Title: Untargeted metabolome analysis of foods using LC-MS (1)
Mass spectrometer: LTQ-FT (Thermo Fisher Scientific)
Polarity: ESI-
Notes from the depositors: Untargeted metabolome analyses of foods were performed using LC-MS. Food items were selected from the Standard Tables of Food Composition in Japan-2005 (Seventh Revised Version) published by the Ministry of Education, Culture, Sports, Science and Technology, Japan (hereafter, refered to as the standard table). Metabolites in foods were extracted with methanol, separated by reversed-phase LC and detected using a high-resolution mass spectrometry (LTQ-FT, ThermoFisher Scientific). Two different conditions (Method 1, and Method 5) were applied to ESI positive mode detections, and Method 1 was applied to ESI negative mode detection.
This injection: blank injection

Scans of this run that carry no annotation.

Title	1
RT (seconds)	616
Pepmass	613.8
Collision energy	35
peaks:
354.5 <32> 424.1 <10> 484.4 <29> 539.7 <10> 545.8 <18>
552.0 <22> 567.8 <87> 570.0 <35> 579.4 <23> 581.0 <41>
590.4 <83> 596.2 <100> 596.8 <16> 604.4 <39>
END

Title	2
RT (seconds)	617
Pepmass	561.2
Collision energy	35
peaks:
474.1 <7> 475.1 <7> 492.9 <12> 493.9 <4> 514.9 <100>
515.6 <4> 516.9 <19> 521.1 <5> 528.9 <26> 531.0 <13>
532.0 <21> 543.5 <9> 551.2 <62>
END

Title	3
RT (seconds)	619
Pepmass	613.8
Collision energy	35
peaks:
500.4 <50> 545.8 <14> 567.7 <87> 585.4 <12> 590.1 <29>
595.3 <100> 596.2 <17> 606.7 <52>
END

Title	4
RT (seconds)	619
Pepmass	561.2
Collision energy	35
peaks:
487.8 <16> 492.7 <44> 493.9 <32> 500.0 <15> 504.8 <25>
510.7 <40> 514.8 <100> 518.0 <14> 537.8 <11> 542.7 <76>
543.8 <29> 551.9 <20>
END

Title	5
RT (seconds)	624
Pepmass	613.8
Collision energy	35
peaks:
545.6 <100> 554.0 <53> 558.5 <9> 567.9 <94> 570.1 <16>
END

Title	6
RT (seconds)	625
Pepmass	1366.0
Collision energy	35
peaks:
1106.1 <100>
END

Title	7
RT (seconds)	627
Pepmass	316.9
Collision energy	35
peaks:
180.9 <17> 248.9 <100> 271.1 <4> 298.8 <4>
END

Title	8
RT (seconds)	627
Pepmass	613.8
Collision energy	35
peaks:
313.2 <100> 545.8 <36> 596.1 <55>
END

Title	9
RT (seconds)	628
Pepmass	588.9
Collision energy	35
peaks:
316.8 <13> 384.8 <5> 452.2 <7> 452.9 <100> 520.8 <34>
542.9 <3>
END

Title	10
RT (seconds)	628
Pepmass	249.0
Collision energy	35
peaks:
113.0 <100> 180.8 <26> 202.9 <6>
END

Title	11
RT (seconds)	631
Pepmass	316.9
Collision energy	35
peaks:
113.0 <9> 180.9 <18> 248.9 <100> 272.9 <2> 289.2 <3>
END

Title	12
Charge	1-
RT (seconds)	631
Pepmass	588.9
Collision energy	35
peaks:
316.9 <41> 385.0 <7> 452.8 <100> 520.8 <50> 521.5 <5>
542.7 <6>
END

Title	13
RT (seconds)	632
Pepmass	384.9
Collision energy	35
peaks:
112.8 <10> 180.9 <2> 249.0 <93> 316.9 <100> 338.6 <9>
340.9 <16> 341.8 <3> 356.9 <11>
END

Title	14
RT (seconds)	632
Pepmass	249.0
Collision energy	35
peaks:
112.8 <100> 180.9 <15> 202.9 <3>
END

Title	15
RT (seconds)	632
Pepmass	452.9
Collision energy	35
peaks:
249.0 <14> 316.9 <100> 384.6 <37> 406.5 <3> 407.3 <4>
END

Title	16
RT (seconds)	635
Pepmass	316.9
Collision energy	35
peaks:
113.0 <2> 180.9 <29> 248.9 <100> 299.1 <4>
END

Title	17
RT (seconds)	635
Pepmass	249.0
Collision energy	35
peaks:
113.0 <100> 180.9 <26> 203.1 <13> 205.0 <11>
END

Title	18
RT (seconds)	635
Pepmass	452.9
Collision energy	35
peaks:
180.8 <3> 249.0 <3> 308.2 <8> 317.1 <100> 362.8 <4>
384.9 <73> 407.2 <2> 409.0 <4> 424.6 <3> 434.2 <3>
END

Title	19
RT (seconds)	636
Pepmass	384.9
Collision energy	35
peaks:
180.8 <8> 248.9 <100> 297.1 <3> 316.2 <9> 316.9 <60>
323.2 <2> 339.0 <36> 340.9 <21> 341.7 <4>
END

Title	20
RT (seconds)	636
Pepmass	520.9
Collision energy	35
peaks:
236.1 <2> 248.9 <46> 316.8 <12> 384.7 <100> 452.4 <52>
453.0 <78> 502.9 <4>
END

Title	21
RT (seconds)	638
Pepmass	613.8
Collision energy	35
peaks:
477.7 <78> 500.1 <66> 566.8 <70> 567.7 <100> 586.0 <46>
END

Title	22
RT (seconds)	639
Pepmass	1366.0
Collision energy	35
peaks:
1154.1 <66> 1206.1 <100>
END

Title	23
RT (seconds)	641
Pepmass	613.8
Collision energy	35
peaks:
357.4 <14> 467.3 <21> 468.1 <46> 477.8 <27> 523.4 <15>
567.7 <100>
END

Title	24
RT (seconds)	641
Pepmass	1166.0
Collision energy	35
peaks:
676.0 <5> 906.4 <35> 1006.1 <100> 1087.7 <7> 1097.3 <3>
1147.5 <10>
END

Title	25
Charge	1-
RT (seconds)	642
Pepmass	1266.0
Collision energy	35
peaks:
1051.6 <6> 1106.0 <100> 1219.5 <16>
END

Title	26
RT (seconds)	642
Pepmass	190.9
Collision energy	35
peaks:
146.9 <100>
END

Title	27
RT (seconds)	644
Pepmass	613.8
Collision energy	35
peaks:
530.0 <44> 565.3 <66> 567.4 <44> 568.1 <87> 582.3 <32>
593.2 <100> 595.3 <43> 613.6 <40>
END

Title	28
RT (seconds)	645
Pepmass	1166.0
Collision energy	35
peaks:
991.5 <5> 1006.2 <100>
END

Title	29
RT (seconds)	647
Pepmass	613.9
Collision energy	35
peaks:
289.0 <29> 502.4 <28> 523.6 <11> 568.8 <12> 584.8 <18>
585.6 <15> 591.3 <74> 595.9 <100> 613.7 <28>
END

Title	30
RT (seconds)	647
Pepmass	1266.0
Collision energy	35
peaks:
728.9 <23> 891.8 <28> 1006.0 <33> 1106.2 <100> 1219.2 <25>
END

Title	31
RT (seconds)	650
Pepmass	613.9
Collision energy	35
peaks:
470.8 <16> 568.0 <31> 569.8 <43> 590.3 <100> 595.5 <39>
END

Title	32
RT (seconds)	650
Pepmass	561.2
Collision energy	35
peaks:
492.8 <11> 494.0 <11> 498.7 <57> 514.7 <87> 517.8 <20>
538.3 <100> 542.7 <21> 543.8 <11> 547.3 <64>
END

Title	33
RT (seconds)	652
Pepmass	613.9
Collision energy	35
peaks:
496.8 <36> 497.8 <23> 522.9 <22> 526.0 <51> 541.2 <27>
545.7 <15> 567.5 <47> 568.1 <28> 577.0 <100> 590.7 <56>
END

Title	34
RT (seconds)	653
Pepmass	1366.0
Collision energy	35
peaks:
1204.6 <100> 1206.1 <28>
END

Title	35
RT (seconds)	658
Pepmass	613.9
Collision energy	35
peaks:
540.2 <100> 546.0 <97> 574.7 <10> 582.7 <26> 613.8 <38>
END

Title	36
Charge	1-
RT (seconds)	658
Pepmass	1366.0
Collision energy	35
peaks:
1319.2 <100>
END

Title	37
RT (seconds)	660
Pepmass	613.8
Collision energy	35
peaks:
532.0 <58> 566.4 <89> 567.9 <100> 569.6 <44> 583.4 <93>
590.7 <21> 595.4 <47> 596.0 <49> 601.7 <74> 604.4 <71>
END

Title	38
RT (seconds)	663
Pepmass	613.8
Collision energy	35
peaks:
357.1 <11> 463.8 <9> 521.1 <27> 523.9 <71> 525.9 <14>
545.0 <16> 567.7 <55> 595.8 <25> 605.0 <100>
END

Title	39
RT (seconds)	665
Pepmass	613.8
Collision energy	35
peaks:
518.0 <55> 523.9 <38> 526.8 <24> 529.9 <92> 556.0 <39>
567.8 <36> 570.7 <39> 575.7 <17> 577.3 <48> 595.3 <100>
601.7 <41>
END

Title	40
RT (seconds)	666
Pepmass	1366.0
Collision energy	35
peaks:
1206.2 <100>
END

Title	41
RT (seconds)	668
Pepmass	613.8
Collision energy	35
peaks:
232.7 <40> 467.7 <44> 523.7 <69> 567.4 <40> 569.8 <12>
572.9 <21> 582.4 <15> 583.6 <18> 590.3 <100> 591.4 <89>
593.7 <24> 594.6 <42> 595.9 <97> 597.6 <14>
END

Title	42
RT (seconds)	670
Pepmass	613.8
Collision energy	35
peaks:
523.4 <30> 537.4 <26> 551.6 <22> 568.1 <28> 569.2 <44>
581.2 <100> 590.5 <71> 592.1 <69> 596.0 <45> 606.0 <14>
END

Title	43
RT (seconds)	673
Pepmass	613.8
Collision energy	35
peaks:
325.8 <79> 356.9 <70> 427.1 <84> 542.8 <24> 552.0 <26>
567.7 <47> 590.1 <100> 590.8 <86> 605.3 <94>
END

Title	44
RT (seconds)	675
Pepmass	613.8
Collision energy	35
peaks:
468.1 <36> 503.1 <40> 546.0 <47> 567.9 <41> 569.7 <77>
578.9 <56> 581.8 <100> 586.1 <10> 595.4 <78> 597.0 <47>
END

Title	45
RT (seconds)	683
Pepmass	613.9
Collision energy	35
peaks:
494.1 <14> 523.8 <18> 567.7 <100> 569.3 <34> 573.4 <69>
590.4 <67> 593.9 <88> 603.5 <17>
END

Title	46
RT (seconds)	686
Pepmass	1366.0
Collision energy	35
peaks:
1106.1 <100>
END

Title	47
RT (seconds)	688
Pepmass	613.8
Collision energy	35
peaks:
523.8 <43> 547.5 <48> 557.3 <15> 567.9 <100> 568.5 <7>
584.6 <17> 585.3 <24> 594.9 <11> 605.8 <8>
END

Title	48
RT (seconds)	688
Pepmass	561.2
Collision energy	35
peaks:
476.2 <16> 477.7 <17> 492.9 <47> 499.9 <21> 514.6 <7>
517.0 <29> 528.9 <81> 530.2 <50> 538.2 <50> 543.1 <54>
543.7 <16> 551.8 <100>
END

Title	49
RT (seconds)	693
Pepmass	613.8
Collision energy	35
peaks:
433.1 <25> 523.9 <30> 534.4 <45> 541.1 <25> 567.4 <32>
569.1 <62> 569.9 <49> 590.1 <52> 590.7 <100> 595.9 <47>
END

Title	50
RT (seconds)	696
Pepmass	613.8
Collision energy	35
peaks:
524.0 <59> 528.0 <23> 550.9 <27> 560.1 <31> 567.2 <82>
568.3 <38> 569.8 <100> 577.9 <40> 581.8 <59> 583.4 <59>
585.9 <52> 591.1 <90> 595.3 <80> 596.0 <69> 596.8 <31>
607.8 <31> 614.0 <72>
END

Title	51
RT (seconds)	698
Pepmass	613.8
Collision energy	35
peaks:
391.9 <7> 529.8 <23> 537.9 <24> 557.1 <14> 558.6 <10>
559.4 <30> 562.9 <7> 567.9 <59> 569.0 <11> 572.5 <23>
581.3 <100> 589.7 <40> 590.9 <8> 595.2 <62> 595.9 <9>
597.1 <5> 599.7 <20>
END
